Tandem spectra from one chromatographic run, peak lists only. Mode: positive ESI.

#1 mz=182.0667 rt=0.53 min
strong (>30%): 136.075 165.054
medium (5-30%): 123.043 147.043 119.049
weak (<5%): 166.057 137.078 91.053 95.049 97.970 124.050 118.064

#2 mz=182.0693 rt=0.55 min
strong (>30%): 136.075 165.054
medium (5-30%): 123.042 119.049 147.045
weak (<5%): 137.081 91.055 166.057 95.050 121.065 120.050 118.066 177.977

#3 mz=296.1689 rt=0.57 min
strong (>30%): 132.101
medium (5-30%): 86.096 133.105 276.141
weak (<5%): 294.146 137.046 221.030 210.114 159.022 135.081 253.050 87.099 165.059 231.132 192.056 212.125 161.061 186.078 256.038 277.142 235.124 114.055

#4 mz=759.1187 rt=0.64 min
strong (>30%): 622.033
medium (5-30%): 138.090 623.041 624.023 464.006 121.063 540.012 274.927 457.967 687.615 602.026 369.968 645.192 538.031 188.978 202.974 547.065 621.942 209.041 455.981 269.996 391.985

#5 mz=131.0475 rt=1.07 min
strong (>30%): 103.054 131.046
medium (5-30%): 86.092 84.962 104.063 84.077
weak (<5%): 87.096

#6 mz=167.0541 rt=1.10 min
strong (>30%): 120.080
medium (5-30%): 121.083
weak (<5%): 149.058 131.050 103.052 107.049

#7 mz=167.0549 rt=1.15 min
strong (>30%): 120.080
medium (5-30%): 121.082 167.055 84.958 131.048
weak (<5%): 162.005 125.987 103.053 143.994 149.058 124.085 92.058 110.034 161.952 122.087 123.066 125.090 105.042

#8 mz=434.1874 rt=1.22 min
strong (>30%): 434.187
medium (5-30%): 169.101 88.118 224.929 266.096 197.083 290.177 300.156 345.150 374.169 281.143 352.813 370.147 410.501 301.168 368.933 113.117 127.088 413.171 257.199
weak (<5%): 126.089 323.160

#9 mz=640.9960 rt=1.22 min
strong (>30%): 602.023 641.002 86.095 365.132 225.006 460.693 301.094 541.948 590.862 380.939 515.110 243.940 340.996
medium (5-30%): 397.973 320.927 120.975 418.934 225.085 622.989 557.969 249.017 393.963

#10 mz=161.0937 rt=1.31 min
strong (>30%): 118.084 115.087
medium (5-30%): 100.076 149.991 88.035 113.964 101.076 143.074 131.972 134.075 135.944
weak (<5%): 137.926

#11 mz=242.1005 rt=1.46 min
strong (>30%): 242.101
medium (5-30%): 223.162 196.121 121.068 161.110 178.077 206.000 85.101 207.111 225.082
weak (<5%): 155.081 125.052 114.075 162.042

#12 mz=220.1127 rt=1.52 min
strong (>30%): 90.055 202.108
medium (5-30%): 145.994 212.913 103.075 218.116 124.074 212.022 123.021 209.072 131.057 156.061 203.176 103.041 203.105 95.048

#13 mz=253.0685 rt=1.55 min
strong (>30%): 253.066
medium (5-30%): 230.018 172.084 197.038 144.865 192.163 205.071 249.061 238.126
weak (<5%): 129.053

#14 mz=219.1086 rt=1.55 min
strong (>30%): 217.102 90.052
medium (5-30%): 184.096 85.042 172.137 125.067 133.063 130.047 84.043 148.063 171.050 131.000 84.959 116.025 152.971 155.015 195.119 136.936

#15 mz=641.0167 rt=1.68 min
strong (>30%): 381.231 581.714 264.987 191.073 425.058 377.266 376.963 560.867 248.919 384.142 559.001 555.785 340.219 621.989 360.896 476.975 562.006 638.200 581.902 321.112 329.244 333.007

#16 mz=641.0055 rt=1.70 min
strong (>30%): 641.010 517.997 491.350 583.064 592.028 186.964 285.061 391.958 90.976 247.933 363.130 332.992 565.906 617.978 136.072 421.250 509.503 612.671 311.938 461.988 501.987 561.995

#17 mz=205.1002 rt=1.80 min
strong (>30%): 188.070
medium (5-30%): 146.062 132.080 133.987 109.112 143.049 202.086 168.085 149.137 158.002 144.078 144.916 130.085 190.059 90.976 82.073 159.093

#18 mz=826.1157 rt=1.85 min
strong (>30%): 622.031 205.096 188.071
medium (5-30%): 623.027 540.003 477.987 331.962 558.005 134.084 393.971 163.201 267.932 146.059 644.003 475.984 336.151 674.545 524.561 555.916 632.518 624.534 422.072

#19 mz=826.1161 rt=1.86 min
strong (>30%): 622.029 205.095
medium (5-30%): 188.072 478.006 206.098
weak (<5%): 540.014 624.054 643.997 351.967 623.036 269.930 559.036 689.161 159.092 625.709 146.071 552.894 267.943 251.915 286.077 620.368 621.938

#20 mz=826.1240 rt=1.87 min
strong (>30%): 622.029 205.096
medium (5-30%): 188.071 623.033 540.013 206.099 331.955
weak (<5%): 621.929 644.011 247.927 146.062 118.061 393.961 558.019 349.966 473.557 290.935 266.014 462.086 481.127 275.924 475.981

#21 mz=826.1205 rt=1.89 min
strong (>30%): 622.031 188.070
medium (5-30%): 205.097 623.036 540.003 206.101
weak (<5%): 143.071 455.978 541.013 194.995 477.990 189.071 415.971 267.940 185.118 747.960 285.950 585.919 458.001 653.215 227.979 444.101

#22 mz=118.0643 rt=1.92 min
strong (>30%): 118.064
medium (5-30%): 91.054

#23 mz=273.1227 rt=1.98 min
strong (>30%): 273.124
medium (5-30%): 125.012 152.957 215.094 183.084 107.082 140.000 213.104 226.150 173.065 158.057 168.009 172.072 166.977 229.157 203.087 160.077 186.075 200.141 241.093 256.072

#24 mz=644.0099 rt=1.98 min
strong (>30%): 644.008
medium (5-30%): 641.005 423.396 602.032 164.959
weak (<5%): 541.991 227.195 225.055 265.046 276.074 442.457 519.034 192.969 311.923 226.997 371.961 306.923 368.092 641.494 233.062 463.044 205.099

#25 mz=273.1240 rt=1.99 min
strong (>30%): 263.046 227.118 170.970 187.094 249.027 206.032 215.115 122.031 222.026 257.142 156.109 199.119 155.072 228.104 186.090 240.101 172.057 247.029
medium (5-30%): 156.073 214.104 269.948

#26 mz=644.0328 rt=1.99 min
strong (>30%): 602.022 640.999 578.773 625.998 374.954 149.987 620.906 600.933
medium (5-30%): 560.904 582.026 159.089 229.025 368.906 641.278 263.985 301.103 481.253 510.126 582.201 308.838 580.845 369.050

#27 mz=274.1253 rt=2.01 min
strong (>30%): 274.127 251.998
medium (5-30%): 249.974 218.037 118.068 267.998 161.032 232.061 178.969 264.073 265.155 151.005 167.042 173.980 152.964 229.133 215.056 272.162

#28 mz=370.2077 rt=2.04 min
strong (>30%): 370.207
medium (5-30%): 114.055 200.109 347.962 87.063 314.884 348.740 328.199 326.848 340.112 342.964 354.879 367.987 306.206 352.179 145.076 335.138 201.115 87.043 132.068 297.110 355.093

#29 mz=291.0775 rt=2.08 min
strong (>30%): 289.088 291.080
medium (5-30%): 115.005 249.042 195.053 221.069 130.993 151.027 215.996 199.073 150.054 150.111 159.033 227.198 288.683
weak (<5%): 203.049 217.077 234.075 115.054 183.080 227.961 133.018

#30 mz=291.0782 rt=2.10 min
strong (>30%): 289.089 291.078
medium (5-30%): 231.085 151.023 207.057 238.005
weak (<5%): 213.980 233.067 192.001 88.996 178.051 265.094 166.098 227.203 189.051 232.092 177.033 178.999 160.037 122.114 133.017 263.042

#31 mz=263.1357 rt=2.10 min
strong (>30%): 261.130
medium (5-30%): 263.136
weak (<5%): 132.103 130.994 246.914 147.131 261.274

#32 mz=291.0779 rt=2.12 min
strong (>30%): 289.089
medium (5-30%): 291.081 231.089
weak (<5%): 232.081 221.066 207.056 265.090 249.039 189.040 187.051 222.070 283.862 274.851 283.000 248.030 273.104 208.040 215.080 234.103 137.016 145.013 148.980

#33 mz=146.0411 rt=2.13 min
strong (>30%): 146.042 126.043 135.055
medium (5-30%): 104.031 133.018 113.036 129.033 89.055 111.023 82.018 120.024 116.965 113.022 122.019 136.947 131.002

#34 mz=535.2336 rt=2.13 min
strong (>30%): 297.092
medium (5-30%): 261.133 298.091 229.109
weak (<5%): 295.168 277.083 418.139 331.154 256.094 519.183 209.072 233.083 260.906 263.996 498.115 355.109 287.952 289.873 299.105 300.063 296.809 474.106

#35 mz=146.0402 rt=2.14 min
strong (>30%): 146.040 126.044
medium (5-30%): 135.051 142.040 122.021 123.038 133.033 91.021 100.026 116.055 117.033 100.990 114.968

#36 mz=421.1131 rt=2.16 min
strong (>30%): 421.113
medium (5-30%): 303.147 169.104 190.052 306.149 185.023 212.938 398.069 321.229 361.975 293.066 360.032 290.089 230.124 414.773 379.065 239.087 405.017 175.990 361.240 166.087 305.058

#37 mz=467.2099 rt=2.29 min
strong (>30%): 467.210 465.139
medium (5-30%): 305.157 374.141 465.085 120.082 124.083 367.127 450.127 173.128 178.051 283.119 362.851 465.275 213.001 151.094 361.856 464.230 268.076 314.188 406.168
weak (<5%): 352.084

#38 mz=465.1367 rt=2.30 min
strong (>30%): 465.139
medium (5-30%): 305.154 283.174 463.259 303.155 221.083 187.020 242.101 326.026 125.060 297.080 243.113 371.996 263.055 423.176 213.106 287.098 341.186 436.325
weak (<5%): 336.179 125.935 415.797

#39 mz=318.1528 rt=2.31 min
strong (>30%): 318.157
medium (5-30%): 316.144 172.079 299.162 301.123 132.056 316.201 232.087 289.866 281.062 111.081 175.085 241.065 172.123 214.073 259.104 316.110 286.035 143.033 275.111 130.063

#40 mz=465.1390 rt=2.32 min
strong (>30%): 465.136
medium (5-30%): 239.091 283.177 143.035 305.153 383.263
weak (<5%): 463.206 254.780 385.144 126.056 355.213 82.038 265.165 355.169 217.098 305.004 463.116 371.167 237.086 224.049 294.918 201.043

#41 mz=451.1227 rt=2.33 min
strong (>30%): 451.126
medium (5-30%): 193.034 289.116 162.043 321.122 245.087 293.103 294.032 281.108 372.167 259.116 405.181 398.280 144.074 237.124 428.993 438.964 449.207 116.076 340.232
weak (<5%): 199.099 341.183

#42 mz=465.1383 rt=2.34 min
strong (>30%): 465.134
medium (5-30%): 319.159 440.836 353.126 317.044 402.171 462.131 233.073 302.103 353.080 386.177 196.029 226.053 196.063 305.156 380.041 150.986 440.197 174.024 385.143 185.946 321.115

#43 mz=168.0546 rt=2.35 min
strong (>30%): 168.053 139.052
medium (5-30%): 126.042 148.057 139.028
weak (<5%): 102.968 84.959 100.028 146.042 113.035 100.991 140.073 163.027 80.057 141.048 103.021 145.033 155.045 143.996 145.016 151.024

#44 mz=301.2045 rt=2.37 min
strong (>30%): 283.174
medium (5-30%): 133.085 89.059 177.111 284.178
weak (<5%): 239.147 134.089 285.178 195.122 90.063 221.138 178.117

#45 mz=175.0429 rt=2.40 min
strong (>30%): 175.043
medium (5-30%): 155.049 146.041 132.101 133.035 144.034 86.098 147.049 158.024
weak (<5%): 114.058 135.051 154.947 129.099 116.989

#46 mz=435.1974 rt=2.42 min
strong (>30%): 435.200
medium (5-30%): 339.134 153.032 284.177 410.888 321.119 305.160 255.016 391.210 132.931 272.060 198.009 323.122 189.051 193.095 277.183 183.032 283.168 133.071 181.039 194.081 391.114

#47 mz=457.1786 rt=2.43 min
strong (>30%): 457.180
medium (5-30%): 411.142 439.180 454.276 344.073 289.149 271.129 235.080 409.152 305.111 279.162 455.182 164.069 187.017 80.055 114.053 342.159 455.045 455.071 439.236 454.157 137.998

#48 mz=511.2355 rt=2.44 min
strong (>30%): 511.238 509.166
medium (5-30%): 349.185
weak (<5%): 350.189 239.083 508.231 351.185 508.272 393.091 423.099 89.065 444.098 108.044 161.129 218.999 209.962 418.010 195.062 412.113 492.046 275.089 442.703

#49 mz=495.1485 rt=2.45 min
strong (>30%): 495.149
medium (5-30%): 375.202
weak (<5%): 377.213 239.088 243.119 415.191 262.158 142.935 484.655 127.033 131.068 241.112 493.207 435.231 355.223 449.109 123.068 344.378 195.060 233.073 420.171 455.652

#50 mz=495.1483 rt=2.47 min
strong (>30%): 495.148
medium (5-30%): 375.201
weak (<5%): 221.078 376.200 415.193 493.227 195.047 476.201 478.213 393.229 477.156 142.940 237.107 467.305 199.081 249.079 413.310 428.133 293.950 285.135 367.281 471.024

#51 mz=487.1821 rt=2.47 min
strong (>30%): 393.210 487.177
medium (5-30%): 394.216 485.363 133.085 189.043 409.181 277.094 89.058 321.123 348.111 231.073 327.196 331.158 407.189 485.174 289.047 207.058 405.156 87.046 166.089 425.229

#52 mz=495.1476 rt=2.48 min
strong (>30%): 495.146
medium (5-30%): 183.079 375.200
weak (<5%): 142.935 395.220 262.170 376.206 384.154 128.034 493.297 356.053 459.777 477.205 406.181 480.159 224.862 316.119 254.085 287.150 331.778 435.153 449.999

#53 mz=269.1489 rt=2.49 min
strong (>30%): 269.146 179.153
medium (5-30%): 225.155 180.158 267.129 98.013 84.079 227.054 197.105 221.134 223.129 168.077 103.075 187.013 195.110 183.013 226.160 216.139 253.171 124.045 165.055
weak (<5%): 222.019

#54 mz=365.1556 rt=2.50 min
strong (>30%): 365.157 363.162
medium (5-30%): 305.158
weak (<5%): 233.114 207.051 242.062 328.173 202.156 251.073 154.090 363.071 306.162 346.128 189.016 89.059 170.108 276.049 328.067 182.086 244.092 356.119 303.100

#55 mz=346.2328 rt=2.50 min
strong (>30%): 327.201 133.085 89.059
medium (5-30%): 328.204 177.112 183.077 344.227 329.206
weak (<5%): 221.138 134.088 283.176 239.149 178.116 90.062 87.043 240.151

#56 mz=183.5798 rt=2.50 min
strong (>30%): 161.065
medium (5-30%): 181.037 139.049 126.045 163.028 145.017 148.059 157.015 159.968
weak (<5%): 113.962 119.004 156.125 164.035 179.947 133.018 138.178 111.152 113.036 179.966 169.035 117.035 179.025

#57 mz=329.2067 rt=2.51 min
strong (>30%): 133.085 327.201 89.059 177.112
medium (5-30%): 134.089 283.174 221.138 239.149 178.115 90.063
weak (<5%): 329.206 195.123 107.069 87.043 222.142 265.165 284.176 131.070 135.091 179.118 151.094 240.152

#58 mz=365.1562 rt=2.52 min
strong (>30%): 363.162
medium (5-30%): 365.158 305.158
weak (<5%): 306.158

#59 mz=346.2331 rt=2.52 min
strong (>30%): 327.201 133.085 89.059
medium (5-30%): 328.205 177.112 183.077 344.227 329.206 221.138
weak (<5%): 134.089 283.174 239.148 178.114 90.062 195.122 284.180 107.070 309.189

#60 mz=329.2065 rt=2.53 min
strong (>30%): 133.085 327.201 89.059 177.112
medium (5-30%): 134.089 283.175 221.137 239.149 178.115 90.062
weak (<5%): 329.206 195.122 107.069 240.151 284.178 309.192 222.143 87.043

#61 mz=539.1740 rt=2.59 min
strong (>30%): 539.174
medium (5-30%): 419.223
weak (<5%): 439.237 420.224 440.256 437.235 537.223 367.175 451.135 479.144 438.244 459.220 192.084 537.162 219.104 353.144 431.030 298.095 242.991 496.134 317.081 518.309

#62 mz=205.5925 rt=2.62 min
strong (>30%): 183.078 161.064
medium (5-30%): 139.051 163.029 145.018 181.039 148.059 189.042
weak (<5%): 177.041 115.979 135.049 187.121 152.057 181.078 126.038 190.042 133.088 160.059

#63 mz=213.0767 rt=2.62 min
strong (>30%): 213.077
medium (5-30%): 182.058 147.038 191.064 179.000 205.019 138.032 134.972 160.048 134.031 138.133 186.112 183.079 175.005 84.961 202.013 176.977 180.006 161.066
weak (<5%): 103.074 148.034 194.149

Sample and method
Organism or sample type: Homo sapiens
Mass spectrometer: maXis
Study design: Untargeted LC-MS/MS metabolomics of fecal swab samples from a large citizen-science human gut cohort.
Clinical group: unhealthy (not otherwise specified)
Extract: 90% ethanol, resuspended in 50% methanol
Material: feces
Title: AmericanGut3K dataset
Keywords: Fecal
Accession: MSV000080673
